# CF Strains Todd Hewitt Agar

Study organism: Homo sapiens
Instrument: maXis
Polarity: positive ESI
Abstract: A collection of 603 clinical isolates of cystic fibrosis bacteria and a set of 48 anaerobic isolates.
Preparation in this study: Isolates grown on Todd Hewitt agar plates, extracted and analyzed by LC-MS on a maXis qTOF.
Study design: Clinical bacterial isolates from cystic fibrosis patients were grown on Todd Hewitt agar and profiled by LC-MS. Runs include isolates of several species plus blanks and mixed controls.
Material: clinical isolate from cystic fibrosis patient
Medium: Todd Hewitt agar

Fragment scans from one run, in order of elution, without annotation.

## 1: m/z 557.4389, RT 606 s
VERY STRONG (>70%):
557.438
WEAK (<10%):
538.349 458.298 457.284 450.867 402.243 401.224 390.037 358.922 355.132 311.298 217.192 216.925 213.096 184.893 183.151 162.902 158.017 133.086 123.013 89.062 87.046

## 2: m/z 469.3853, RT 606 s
VERY STRONG (>70%):
469.387
WEAK (<10%):
467.371 467.329 460.448 427.374 427.300 420.021 417.048 416.821 400.279 389.323 387.982 369.350 352.735 339.228 308.185 281.182 259.240 159.182 109.120 77.039 57.023

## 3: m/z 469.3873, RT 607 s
VERY STRONG (>70%):
469.387
WEAK (<10%):
466.466 460.317 454.446 450.382 446.665 378.240 357.373 355.391 351.985 347.735 286.282 276.313 246.134 226.213 218.862 207.188 199.135 155.080 102.097 90.063 86.099

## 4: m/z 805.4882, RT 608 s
VERY STRONG (>70%):
471.238 415.175
STRONG (30-70%):
527.297 472.237
MEDIUM (10-30%):
803.522 732.400 731.411 675.358 619.284 583.492 581.233 563.227 528.356 528.304 473.245 416.185 292.701 267.122 242.275 149.059 117.094 107.053

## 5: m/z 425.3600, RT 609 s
VERY STRONG (>70%):
425.361
WEAK (<10%):
423.324 422.375 407.651 395.217 389.279 376.024 367.800 359.408 313.382 284.331 268.178 242.281 240.777 219.138 208.170 197.134 190.131 184.885 177.087 161.134 81.110

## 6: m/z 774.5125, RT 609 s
VERY STRONG (>70%):
774.510
MEDIUM (10-30%):
334.167
WEAK (<10%):
772.502 771.845 771.513 716.495 715.491 714.489 696.523 543.352 411.195 405.190 396.652 385.195 369.155 333.210 306.168 297.081 275.131 255.166 163.149 99.087

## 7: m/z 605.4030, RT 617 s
VERY STRONG (>70%):
605.403
MEDIUM (10-30%):
603.447 603.406 602.437 551.340 547.390 545.382 495.274 493.285 421.247 322.164 241.128 227.092 225.077 197.077 139.062 79.059
WEAK (<10%):
297.163 194.159 184.901 123.083 111.120

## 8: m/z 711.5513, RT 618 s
VERY STRONG (>70%):
663.453
STRONG (30-70%):
608.398 607.389 551.327 309.156 308.154
MEDIUM (10-30%):
711.547 669.443 665.448 664.460 599.497 575.500 573.471 552.329 551.505 471.390 439.209 382.221 325.167 262.138 164.008 161.932

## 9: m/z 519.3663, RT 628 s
VERY STRONG (>70%):
519.364
MEDIUM (10-30%):
517.463 517.425 517.372 517.325 501.215 477.312 463.371 407.239 363.173 348.147 337.156 336.317 307.103 270.875 251.047 225.076 172.133 155.103 149.016 123.080 109.111

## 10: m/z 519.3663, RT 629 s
VERY STRONG (>70%):
519.365
STRONG (30-70%):
517.380
MEDIUM (10-30%):
516.366 479.005 419.233 408.237 407.241 378.883 363.169 321.205 307.123 287.130 269.196 135.006 123.121 86.060
WEAK (<10%):
380.289 351.171 252.092 188.029 161.023 133.102

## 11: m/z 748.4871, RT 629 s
VERY STRONG (>70%):
748.488
MEDIUM (10-30%):
746.581 746.494 745.557 683.498 666.984 663.453 608.391 607.399 603.567 575.506 551.331 495.267 324.921 226.947 203.131 188.913 175.075 164.013 162.047 157.142 108.086

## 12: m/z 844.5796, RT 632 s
VERY STRONG (>70%):
844.579 175.133
STRONG (30-70%):
842.647 823.453 798.522 762.492 737.536 608.876 504.692 392.790 389.778 389.272 349.276 330.740 280.106 244.163 215.142 206.139 189.871 186.125 176.150 117.094

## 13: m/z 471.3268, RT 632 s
VERY STRONG (>70%):
471.331
STRONG (30-70%):
469.384 332.226
MEDIUM (10-30%):
469.485 468.408 468.207 416.720 400.248 361.223 360.213 340.383 328.315 315.992 266.992 261.309 249.793 248.096 220.101 175.030 172.084 149.026 138.135

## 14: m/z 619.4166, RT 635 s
VERY STRONG (>70%):
619.423
MEDIUM (10-30%):
617.404 616.582 559.517 508.300 508.265 507.292 364.171 353.347 352.323 349.248 290.253 289.218 288.194 282.245 254.147 249.083 227.107 225.075 209.111 167.139 142.939

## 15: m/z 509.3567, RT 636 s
VERY STRONG (>70%):
509.355
MEDIUM (10-30%):
469.343 469.313 467.326 397.231 360.839 309.286 279.067 260.947 135.085 96.089
WEAK (<10%):
463.231 450.303 449.160 440.724 399.227 396.967 365.921 330.810 291.181 283.826 271.272

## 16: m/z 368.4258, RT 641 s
VERY STRONG (>70%):
368.428
MEDIUM (10-30%):
177.167 162.048
WEAK (<10%):
349.337 324.324 310.847 294.180 278.150 263.189 255.233 221.074 220.129 195.172 135.006 124.124 121.104 108.079 95.088 91.024 90.979 85.100 81.067

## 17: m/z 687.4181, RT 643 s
VERY STRONG (>70%):
687.416
STRONG (30-70%):
685.440 549.485
MEDIUM (10-30%):
523.484 239.164 237.222 185.110 105.029
WEAK (<10%):
685.359 624.482 551.545 498.279 493.683 487.282 435.191 387.189 382.063 311.289 280.157 226.038 198.111 151.084

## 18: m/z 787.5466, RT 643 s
VERY STRONG (>70%):
787.548
STRONG (30-70%):
727.527
MEDIUM (10-30%):
785.552 740.527 729.613 705.544 596.414 593.408 530.745 512.953 374.181 347.191 314.182 296.212 261.187 258.084 241.250 203.130 138.133 124.089 100.077 87.047

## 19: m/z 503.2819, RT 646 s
VERY STRONG (>70%):
503.280
STRONG (30-70%):
457.276
MEDIUM (10-30%):
458.282 451.441 411.274 399.234 337.195 276.121 257.987 233.169 227.109 200.062 189.091 184.888 181.080 171.115 162.996 151.147 143.084 125.103 112.113 74.910

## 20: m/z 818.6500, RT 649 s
VERY STRONG (>70%):
816.557
MEDIUM (10-30%):
818.657 816.045 815.538 815.039 814.542 758.563 749.487 748.492 733.530 429.296 362.161 203.130
WEAK (<10%):
815.162 813.517 765.794 581.285 478.314 325.128 323.122 234.251 207.133

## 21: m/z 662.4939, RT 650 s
VERY STRONG (>70%):
662.491
MEDIUM (10-30%):
660.481 659.374 608.401 553.359 552.362 552.333 551.319 523.458 511.555 510.557 495.320 440.229 346.775 295.052 258.903 257.125 242.120 237.153 234.147 116.075 109.103

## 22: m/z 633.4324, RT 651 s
VERY STRONG (>70%):
633.430
STRONG (30-70%):
521.304
MEDIUM (10-30%):
631.521 631.398 577.321 523.322 522.306 241.068
WEAK (<10%):
553.354 499.337 465.246 457.301 411.182 409.168 379.164 342.270 297.125 290.914 169.085 133.093 104.063 90.974

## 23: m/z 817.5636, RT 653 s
VERY STRONG (>70%):
817.563
STRONG (30-70%):
815.544 815.041 814.541 748.485
MEDIUM (10-30%):
816.018 800.410 756.535 750.494 749.497 734.454 529.439 420.242 378.190 343.087 295.097 294.178 283.117 280.113 265.257 229.144 221.121

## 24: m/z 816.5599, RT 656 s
VERY STRONG (>70%):
816.561
STRONG (30-70%):
748.489 288.197
MEDIUM (10-30%):
815.034 814.537 774.398 757.547 757.214 753.456 750.483 736.516 553.388 552.416 497.310 362.163 320.141 286.179 256.970 243.840 206.136 161.116 106.973

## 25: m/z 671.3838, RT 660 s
VERY STRONG (>70%):
671.384
MEDIUM (10-30%):
669.651 669.434 646.474 573.442 562.447 538.457 474.361 472.333 419.220 359.247 331.232 329.112 327.200 313.178 299.199 284.888 273.098 265.147 235.138 162.994 135.008

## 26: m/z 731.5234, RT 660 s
VERY STRONG (>70%):
731.525
STRONG (30-70%):
729.511 728.505 618.403 279.088
MEDIUM (10-30%):
728.989 727.972 674.461 673.461 646.474 622.391 617.378 516.339 288.199 257.107 226.950 221.075 191.075 165.012 132.107 123.121 83.088

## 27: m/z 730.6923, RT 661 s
VERY STRONG (>70%):
730.695
MEDIUM (10-30%):
728.668 727.672 726.673 684.629 620.554 618.540 616.525 589.656 563.631 239.147 165.056 164.048 158.998
WEAK (<10%):
683.617 650.025 417.421 294.202 182.127 175.073 120.995 60.995

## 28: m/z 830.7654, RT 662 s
VERY STRONG (>70%):
830.768
MEDIUM (10-30%):
828.738 785.701 772.776 765.690 762.676 761.668 644.622 639.112 555.291 484.982 378.934 357.015 306.238 288.265 287.253 233.233 181.130 159.085 118.114 117.120
WEAK (<10%):
284.883

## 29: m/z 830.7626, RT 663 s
VERY STRONG (>70%):
830.758
MEDIUM (10-30%):
828.744 773.696 771.724 770.737 762.678
WEAK (<10%):
763.681 761.746 760.644 658.554 640.642 490.996 352.243 317.992 306.240 271.043 260.982 243.991 232.212 204.178 200.166 87.064

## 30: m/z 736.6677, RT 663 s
VERY STRONG (>70%):
736.669 734.656 239.147 164.047
STRONG (30-70%):
733.655 695.621 647.565 599.640 597.620 578.656 563.485 120.994
MEDIUM (10-30%):
732.688 697.634 675.635 622.514 617.358 576.694 391.365 227.000 195.146 123.003

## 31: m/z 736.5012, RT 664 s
VERY STRONG (>70%):
736.494
STRONG (30-70%):
734.483 733.487 599.497 239.093 164.007
MEDIUM (10-30%):
697.485 695.452 647.426 563.360 458.270 441.239 415.224 368.361 297.094 288.196 287.685 255.084 226.955 186.125 127.980 120.966

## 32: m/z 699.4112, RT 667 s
VERY STRONG (>70%):
699.413
STRONG (30-70%):
645.366
MEDIUM (10-30%):
589.305
WEAK (<10%):
677.401 657.452 646.362 600.090 591.294 590.297 501.462 458.312 440.208 425.140 380.368 349.003 288.192 256.160 228.147 187.070 109.098 105.922 90.977

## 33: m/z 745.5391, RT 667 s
VERY STRONG (>70%):
745.542
MEDIUM (10-30%):
743.530 742.519 701.427 700.480 685.511 646.371 645.358 632.409 578.530 572.426 520.290 483.354 475.459 452.835 295.195 288.192 265.246 232.138 216.921 125.133 120.966

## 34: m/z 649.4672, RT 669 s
VERY STRONG (>70%):
649.466
STRONG (30-70%):
647.452
MEDIUM (10-30%):
537.343 213.078
WEAK (<10%):
590.449 589.444 587.431 538.344 535.327 477.326 475.294 462.288 425.215 304.159 211.062 195.064 193.065 188.864 137.058 122.003 121.067 67.917

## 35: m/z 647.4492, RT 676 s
VERY STRONG (>70%):
647.450
STRONG (30-70%):
587.431 535.320
MEDIUM (10-30%):
645.486 537.337 477.312 476.298 475.302 474.301 213.079 211.061
WEAK (<10%):
588.433 570.044 535.366 391.288 293.066 287.151 229.070 212.067 209.113 195.064 183.060

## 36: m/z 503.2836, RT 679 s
VERY STRONG (>70%):
503.286
MEDIUM (10-30%):
501.305 500.398 463.330 457.278 455.341 438.182 402.248 399.232 357.186 352.893 342.279 302.223 269.235 263.157 221.148 177.064 172.985 134.026 130.828 109.108 82.948

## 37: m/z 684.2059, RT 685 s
VERY STRONG (>70%):
429.092
STRONG (30-70%):
361.030 360.031 359.030 356.071 355.071 341.018 299.061 239.097 225.046 221.082 147.068
MEDIUM (10-30%):
432.089 430.089 418.995 357.070 285.010 281.048 240.099 226.043 207.033 167.056

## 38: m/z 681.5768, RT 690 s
VERY STRONG (>70%):
429.088 359.030 355.069
STRONG (30-70%):
341.016 299.066 149.044
MEDIUM (10-30%):
677.400 607.395 431.088 430.093 415.077 360.028 356.076 295.102 281.049 266.995 264.122 239.096 225.042 222.088 221.084 167.055

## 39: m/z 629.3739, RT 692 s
VERY STRONG (>70%):
629.374
WEAK (<10%):
627.424 626.498 609.389 581.275 569.848 567.076 552.335 545.026 427.387 345.344 292.987 273.100 249.903 226.947 214.997 203.130 170.115 163.002 158.965 117.099 90.976

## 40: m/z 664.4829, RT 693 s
VERY STRONG (>70%):
661.462
STRONG (30-70%):
664.479 662.472 362.925 226.947
MEDIUM (10-30%):
662.779 661.715 660.511 525.932 486.359 430.915 389.284 358.950 323.313 311.934 301.179 283.261 235.220 214.153 181.083 175.133 93.072

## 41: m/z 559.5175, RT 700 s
VERY STRONG (>70%):
559.517
STRONG (30-70%):
539.476 226.957
MEDIUM (10-30%):
557.501 557.375 519.021 515.444 515.329 514.393 481.352 396.376 347.327 337.159 307.993 306.063 258.102 216.921 180.891 176.071 158.963 134.093 110.035

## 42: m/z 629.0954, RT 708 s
VERY STRONG (>70%):
586.441 530.378
STRONG (30-70%):
587.443
MEDIUM (10-30%):
627.568 625.399 588.467 587.521 563.031 531.655 531.382 475.314 474.309 450.829 387.415 345.219 337.163 273.181 244.163 186.126 157.108 117.094 115.078

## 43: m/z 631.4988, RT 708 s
VERY STRONG (>70%):
474.315
STRONG (30-70%):
586.438 531.383 530.380
MEDIUM (10-30%):
629.742 629.537 628.588 588.428 588.385 587.443 476.321 475.319 475.277 418.242 176.068
WEAK (<10%):
629.024 628.760 566.333 435.322 362.191 306.126 117.093

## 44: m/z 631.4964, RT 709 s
VERY STRONG (>70%):
586.438 530.375 474.313
STRONG (30-70%):
531.377 475.322
MEDIUM (10-30%):
629.450 588.434 587.446 476.326 418.253
WEAK (<10%):
629.638 629.102 628.758 585.386 531.447 477.314 461.328 442.310 419.265 363.199 342.223 185.118

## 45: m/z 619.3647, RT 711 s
VERY STRONG (>70%):
619.364
MEDIUM (10-30%):
617.849 617.559 616.551 602.525 586.534 577.437 573.355 530.374 475.313 437.406 400.987 393.259 387.231 333.163 332.122 265.111 176.062 175.038 142.973 90.978 82.946

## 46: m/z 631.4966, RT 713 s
VERY STRONG (>70%):
530.378 474.315
STRONG (30-70%):
587.442 586.440 531.382 475.316
MEDIUM (10-30%):
629.418 629.086 628.757 628.416 588.443 586.548 517.297 475.361 362.924 342.220 302.015 245.015 226.949 175.033 163.157 158.965

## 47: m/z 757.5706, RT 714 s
VERY STRONG (>70%):
757.566
MEDIUM (10-30%):
645.445 500.983 362.929 287.180 226.953 176.062
WEAK (<10%):
679.449 647.424 628.415 621.091 538.723 524.838 510.334 438.284 433.251 341.182 299.059 288.195 271.136 223.064 203.127

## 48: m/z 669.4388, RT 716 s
VERY STRONG (>70%):
669.440
MEDIUM (10-30%):
665.055 625.465 622.414 489.786 485.372 474.329 404.927 311.934 301.183 298.031 258.160 247.155 226.955 211.031 175.146 158.968 149.133 128.957 109.103 95.087 86.099

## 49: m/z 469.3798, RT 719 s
VERY STRONG (>70%):
467.446 427.290 354.245 341.311 311.291 288.195 287.177 265.186 249.058 232.918 230.983 228.029 226.955 176.069 175.028 140.974 120.083
STRONG (30-70%):
465.526 408.358 280.146 241.200 135.003

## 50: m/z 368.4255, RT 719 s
VERY STRONG (>70%):
368.428
MEDIUM (10-30%):
366.864 341.172 325.332 324.322 322.195 308.775 284.287 268.977 256.263 242.201 231.125 183.181 160.099 147.067 130.165 124.109 81.069
WEAK (<10%):
328.395 221.008 184.173 176.061

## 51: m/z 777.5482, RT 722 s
VERY STRONG (>70%):
777.546
STRONG (30-70%):
775.530
MEDIUM (10-30%):
774.620 774.482 691.979 587.353 455.017 453.283 391.260 389.095 368.972 356.328 285.097 268.087 267.089 266.884 261.225 226.951 222.115 189.080 137.111 134.021

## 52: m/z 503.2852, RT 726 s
VERY STRONG (>70%):
503.280
MEDIUM (10-30%):
501.532 500.811 500.480 500.393 459.316 445.238 437.192 428.416 399.232 368.992 282.164 228.801 216.916 184.886 176.059 175.146 174.957 172.972 170.970 147.122 132.992

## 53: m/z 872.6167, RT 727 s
VERY STRONG (>70%):
872.622
STRONG (30-70%):
870.605
MEDIUM (10-30%):
836.080 787.511 739.455 727.519 692.901 675.487 661.543 446.258 430.915 334.159 294.944 294.203 294.006 255.166 234.157 226.951 186.126 173.116 158.964 157.119

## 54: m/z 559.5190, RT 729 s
VERY STRONG (>70%):
559.513
MEDIUM (10-30%):
557.427 557.387 524.825 515.320 491.048 460.283 457.277 417.951 343.047 331.294 311.294 301.003 280.346 252.964 243.859 218.924 194.018 179.106 162.048 158.963 85.100

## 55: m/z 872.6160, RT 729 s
VERY STRONG (>70%):
872.619
STRONG (30-70%):
362.914
MEDIUM (10-30%):
870.603 816.673 799.196 761.454 714.212 631.415 603.194 569.056 532.334 431.928 289.168 251.165 229.147 226.952 200.123 197.126 176.065 164.921 120.971 92.062

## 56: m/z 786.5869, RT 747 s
VERY STRONG (>70%):
786.587
MEDIUM (10-30%):
784.570 312.041 241.070 226.956 90.981
WEAK (<10%):
783.833 756.072 739.444 653.738 646.950 533.353 481.933 447.300 379.924 315.142 235.159 218.921 179.794 174.038 145.087 100.870

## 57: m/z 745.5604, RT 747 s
VERY STRONG (>70%):
745.562
MEDIUM (10-30%):
744.019 731.583 702.436 701.530 701.427 634.443 633.427 606.505 578.528 515.779 372.981 321.871 320.873 268.971 247.233 216.922 165.087 105.996
WEAK (<10%):
710.854 356.336 120.988

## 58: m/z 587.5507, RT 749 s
VERY STRONG (>70%):
587.545
MEDIUM (10-30%):
585.453 459.333 420.959 354.900 353.349 324.891 308.237 249.071 243.288 226.952 216.924 163.150 163.006 162.049 158.963 142.121 133.991 130.158 114.135 90.980 89.060

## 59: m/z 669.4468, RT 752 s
VERY STRONG (>70%):
669.446
MEDIUM (10-30%):
226.957 158.966
WEAK (<10%):
667.489 653.108 648.460 641.310 631.935 423.868 364.806 363.918 311.299 294.950 287.190 285.192 268.823 193.047 184.901 159.003 134.018 102.090 53.998

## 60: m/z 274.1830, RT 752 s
VERY STRONG (>70%):
175.064
STRONG (30-70%):
274.184 188.078 146.065
MEDIUM (10-30%):
272.199 258.159 214.088 202.087 189.081 177.076 176.096 176.069 175.108 174.057 172.080 159.072 158.062 147.073 105.068
WEAK (<10%):
190.082 161.075 149.086

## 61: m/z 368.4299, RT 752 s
VERY STRONG (>70%):
368.431
MEDIUM (10-30%):
325.330 324.335 183.189
WEAK (<10%):
366.783 326.340 311.298 306.895 303.072 265.094 253.254 232.984 231.173 197.787 184.193 184.173 176.067 168.989 162.048 119.090 118.146

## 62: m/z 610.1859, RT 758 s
VERY STRONG (>70%):
355.071
STRONG (30-70%):
418.997 356.071 239.096 149.047
MEDIUM (10-30%):
420.989 416.035 415.037 400.984 357.067 344.982 300.062 299.064 285.011 281.052 267.003 221.087
WEAK (<10%):
489.063 308.287 286.009 282.058 200.959

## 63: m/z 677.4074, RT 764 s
VERY STRONG (>70%):
677.407
MEDIUM (10-30%):
675.546 675.424 674.548 663.458 515.097 481.431 375.804 355.155 337.323 277.146 270.979 269.995 238.945 236.154 226.946 208.067 204.996 196.073 172.120 159.114 158.963
